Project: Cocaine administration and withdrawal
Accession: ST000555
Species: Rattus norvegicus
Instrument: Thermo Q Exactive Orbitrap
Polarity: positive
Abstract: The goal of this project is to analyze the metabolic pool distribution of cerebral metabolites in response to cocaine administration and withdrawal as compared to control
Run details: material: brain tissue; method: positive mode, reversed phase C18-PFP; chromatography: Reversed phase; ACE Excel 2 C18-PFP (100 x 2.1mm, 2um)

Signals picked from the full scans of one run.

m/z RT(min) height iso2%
923.0 3.42 3.7e4 -
969.3 3.42 3.5e4 -
883.4 3.42 3.2e4 -
897.8 3.42 3.1e4 -
959.3 3.42 3.0e4 -
278.1 3.42 3.0e4 -
881.8 3.43 8.7e4 -
187.0 3.43 7.4e4 -
918.4 3.43 5.7e4 -
244.1 3.43 4.7e4 -
207.0 3.43 3.1e4 -
128.2 3.43 2.9e4 -
977.4 3.43 2.9e4 -
372.3 3.44 6.0e4 -
918.8 3.44 5.9e4 -
205.0 3.44 5.8e4 -
923.6 3.44 4.6e4 -
355.3 3.44 3.9e4 -
974.9 3.44 3.0e4 -
983.6 3.44 2.7e4 -
469.3 3.45 6.9e4 -
912.0 3.45 3.6e4 -
935.3 3.45 3.2e4 -
886.7 3.45 2.9e4 -
970.6 3.45 2.8e4 -
264.0 3.45 1.1e5 -
931.4 3.45 8.9e4 -
696.8 3.45 5.4e4 -
876.6 3.45 5.0e4 -
377.2 3.45 4.6e4 -
263.3 3.45 4.3e4 -
725.6 3.45 3.7e4 -
740.5 3.45 3.3e4 -
904.4 3.45 3.1e4 -
930.9 3.46 7.0e4 -
746.1 3.46 5.4e4 -
891.7 3.46 4.2e4 -
729.5 3.46 3.9e4 -
911.5 3.46 3.8e4 -
700.2 3.46 3.6e4 -
699.1 3.46 3.6e4 -
701.9 3.46 3.4e4 -
638.3 3.46 3.0e4 -
714.5 3.46 3.0e4 -
269.1 3.46 3.0e4 -
710.3 3.46 3.0e4 -
934.0 3.46 2.9e4 -
956.5 3.46 2.7e4 -
689.2 3.47 5.7e4 -
704.9 3.47 4.0e4 -
735.6 3.47 3.0e4 -
748.6 3.47 2.8e4 -
206.2 3.47 2.8e4 -
130.2 3.47 1.1e5 -
985.8 3.47 4.6e4 -
746.4 3.47 4.3e4 -
870.2 3.47 4.2e4 -
976.6 3.47 3.7e4 -
208.2 3.48 6.5e4 -
986.2 3.48 3.6e4 -
747.4 3.48 3.4e4 -
759.1 3.48 2.9e4 -
225.1 3.48 2.8e4 -
726.6 3.49 7.0e4 -
337.9 3.49 5.5e4 -
959.8 3.49 3.7e4 -
326.7 3.49 3.6e4 -
928.9 3.49 3.2e4 -
749.3 3.49 3.1e4 -
635.3 3.49 3.0e4 -
731.6 3.49 3.0e4 -
318.2 3.49 2.7e4 -
166.2 3.49 1.3e5 -
733.0 3.49 5.5e4 -
882.2 3.49 5.3e4 -
424.2 3.49 4.1e4 -
925.7 3.49 3.6e4 -
928.2 3.49 3.5e4 -
744.6 3.49 3.1e4 -
299.2 3.49 2.9e4 -
884.1 3.50 1.1e5 -
657.7 3.50 9.2e4 -
449.7 3.50 7.4e4 -
313.0 3.50 6.7e4 -
785.0 3.50 6.2e4 -
446.9 3.50 6.1e4 -
939.1 3.50 5.0e4 -
580.1 3.50 4.2e4 -
352.2 3.50 4.2e4 -
447.9 3.50 4.1e4 -
417.1 3.50 3.7e4 -
719.5 3.50 3.6e4 -
778.4 3.50 3.3e4 -
753.6 3.50 3.2e4 -
843.9 3.50 3.2e4 -
720.5 3.50 3.1e4 -
884.6 3.51 1.2e5 -
602.9 3.51 1.1e5 -
359.2 3.51 1.0e5 -
603.9 3.51 8.0e4 -
606.9 3.51 7.5e4 -
605.9 3.51 6.6e4 -
683.7 3.51 5.5e4 -
632.6 3.51 5.5e4 -
298.1 3.51 5.4e4 -
579.0 3.51 4.9e4 -
315.8 3.51 4.7e4 -
920.3 3.51 4.3e4 -
784.5 3.51 4.2e4 -
785.3 3.51 4.0e4 -
797.3 3.51 3.9e4 -
133.2 3.51 3.9e4 -
240.0 3.51 3.6e4 -
669.6 3.51 3.6e4 -
537.1 3.51 3.5e4 -
241.0 3.51 3.4e4 -
912.7 3.51 3.1e4 -
742.6 3.51 3.1e4 -
755.9 3.51 2.9e4 -
966.7 3.51 2.9e4 -
600.9 3.51 2.9e4 -
270.1 3.51 2.7e4 -
757.6 3.51 2.7e4 -
136.2 3.52 1.1e5 -
314.8 3.52 9.9e4 -
448.8 3.52 9.4e4 -
604.8 3.52 9.4e4 -
382.1 3.52 8.7e4 -
331.0 3.52 8.4e4 -
883.3 3.52 8.2e4 -
775.5 3.52 7.3e4 -
134.2 3.52 6.3e4 -
776.5 3.52 6.1e4 -
758.4 3.52 5.4e4 -
423.2 3.52 4.9e4 -
803.9 3.52 4.8e4 -
436.8 3.52 4.2e4 -
311.9 3.52 4.1e4 -
434.8 3.52 3.5e4 -
631.9 3.52 3.5e4 -
415.2 3.52 3.5e4 -
734.8 3.52 3.4e4 -
450.5 3.52 3.3e4 -
741.8 3.52 3.0e4 -
835.9 3.52 2.8e4 -
917.4 3.52 2.7e4 -
593.8 3.52 1.3e5 -
255.1 3.52 1.1e5 -
250.0 3.52 1.1e5 -
179.3 3.52 9.4e4 -
445.9 3.52 8.3e4 -
202.0 3.52 6.5e4 -
768.0 3.52 5.8e4 -
215.1 3.52 5.8e4 -
330.5 3.52 5.0e4 -
691.1 3.52 4.0e4 -
803.0 3.52 3.5e4 -
425.2 3.52 3.5e4 -
314.0 3.52 3.4e4 -
426.3 3.52 3.1e4 -
427.2 3.52 2.9e4 -
289.2 3.53 3.1e4 -
588.6 3.54 4.9e4 -
99.1 3.54 3.0e4 -
214.0 3.54 9.5e4 -
851.1 3.54 6.2e4 -
117.2 3.54 5.2e4 -
815.4 3.54 3.3e4 -
859.1 3.54 3.0e4 -
817.6 3.55 6.0e4 -
260.1 3.55 4.8e4 -
140.2 3.55 3.6e4 -
357.9 3.56 7.9e4 -
896.1 3.56 6.2e4 -
818.1 3.56 4.7e4 -
340.3 3.56 4.4e4 -
209.9 3.56 4.2e4 -
696.3 3.56 1.1e5 -
348.8 3.56 8.7e4 -
218.0 3.56 5.7e4 -
206.9 3.56 3.4e4 -
301.1 3.56 3.0e4 -
390.3 3.57 9.2e4 10
824.4 3.57 3.8e4 -
895.3 3.57 3.4e4 -
416.3 3.58 5.0e4 -
399.3 3.58 4.4e4 -
739.2 3.58 3.2e4 -
208.9 3.58 4.5e4 -
714.0 3.58 3.2e4 -
810.9 3.58 3.1e4 -
856.9 3.58 3.0e4 -
668.8 3.59 4.5e4 -
835.9 3.59 4.1e4 -
287.1 3.59 3.1e4 -
850.7 3.59 2.7e4 -
208.1 3.60 5.0e4 -
970.8 3.60 4.0e4 -
854.4 3.60 3.9e4 -
838.0 3.60 3.4e4 -
